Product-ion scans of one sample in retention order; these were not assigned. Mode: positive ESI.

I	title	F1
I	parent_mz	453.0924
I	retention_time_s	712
217.0177 -- 297
259.0644 -- 1000
453.0925 -- 294

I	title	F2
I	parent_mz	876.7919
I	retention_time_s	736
575.4975 -- 25
576.5027 -- 25
577.5156 -- 537
578.5149 -- 20
579.5258 -- 40
602.5172 -- 28
603.5300 -- 335
605.5413 -- 16
859.7780 -- 25
876.7939 -- 1000

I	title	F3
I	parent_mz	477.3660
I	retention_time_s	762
59.0635 -- 490
195.0359 -- 186
217.0182 -- 88
259.0617 -- 50
283.2218 -- 97
314.9913 -- 87
416.9947 -- 82
417.0547 -- 150
460.2849 -- 95
477.3702 -- 1000

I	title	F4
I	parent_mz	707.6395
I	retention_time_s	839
59.0629 -- 1000
184.0709 -- 196
185.0742 -- 262
195.0372 -- 336
406.0116 -- 971
560.8693 -- 456
592.5634 -- 586
629.2717 -- 363
630.4398 -- 242
648.5469 -- 368

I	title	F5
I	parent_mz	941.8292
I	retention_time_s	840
59.0630 -- 45
551.6323 -- 17
707.7645 -- 11
725.5616 -- 15
856.5670 -- 21
856.7359 -- 21
861.4993 -- 12
881.7473 -- 8
883.6364 -- 13
941.8227 -- 1000

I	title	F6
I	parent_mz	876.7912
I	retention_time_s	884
575.5058 -- 35
576.5092 -- 32
577.5156 -- 640
578.5139 -- 16
579.5229 -- 43
602.5129 -- 38
603.5302 -- 415
605.5422 -- 20
859.7607 -- 40
876.7896 -- 1000

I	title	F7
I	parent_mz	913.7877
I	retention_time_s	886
59.0634 -- 46
645.4652 -- 21
731.8894 -- 26
783.5726 -- 17
809.8474 -- 47
828.5300 -- 15
828.5477 -- 19
836.5506 -- 27
855.6946 -- 24
913.7933 -- 1000

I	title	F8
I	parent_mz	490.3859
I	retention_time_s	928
100.1136 -- 386
195.0372 -- 569
196.0400 -- 328
237.0838 -- 959
238.0858 -- 1000
295.1386 -- 109
296.1427 -- 229
432.1093 -- 223
455.3311 -- 101
490.3828 -- 791

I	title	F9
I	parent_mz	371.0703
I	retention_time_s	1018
59.0631 -- 221
116.9682 -- 467
134.9779 -- 47
195.0357 -- 1000
232.9814 -- 73
268.9519 -- 112
293.0018 -- 67
310.9988 -- 177
329.0060 -- 260
353.0401 -- 90

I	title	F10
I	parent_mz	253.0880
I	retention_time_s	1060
59.0635 -- 396
88.9378 -- 26
114.9529 -- 25
116.9685 -- 683
134.9789 -- 59
152.9889 -- 25
195.0362 -- 1000
253.0891 -- 116

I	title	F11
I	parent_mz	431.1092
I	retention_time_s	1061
116.9681 -- 163
134.9784 -- 31
195.0358 -- 714
237.0823 -- 1000
431.1093 -- 92

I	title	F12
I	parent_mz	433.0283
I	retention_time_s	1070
195.0358 -- 245
217.0168 -- 212
239.0009 -- 1000
239.0922 -- 134
263.0550 -- 295
303.0107 -- 162
314.9863 -- 218
345.0580 -- 405
350.9689 -- 131
433.0254 -- 352

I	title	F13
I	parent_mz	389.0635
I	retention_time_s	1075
116.9684 -- 289
134.9787 -- 42
195.0361 -- 1000
371.0538 -- 195
389.0640 -- 66

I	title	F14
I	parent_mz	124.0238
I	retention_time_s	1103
64.9289 -- 26
80.0513 -- 65
82.9993 -- 1000
101.0094 -- 251
111.0047 -- 128
124.0257 -- 337

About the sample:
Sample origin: Homo sapiens
Material: fasted plasma
Clinical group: bipolar disorder (type I)
Method: positive mode QTOF
Project: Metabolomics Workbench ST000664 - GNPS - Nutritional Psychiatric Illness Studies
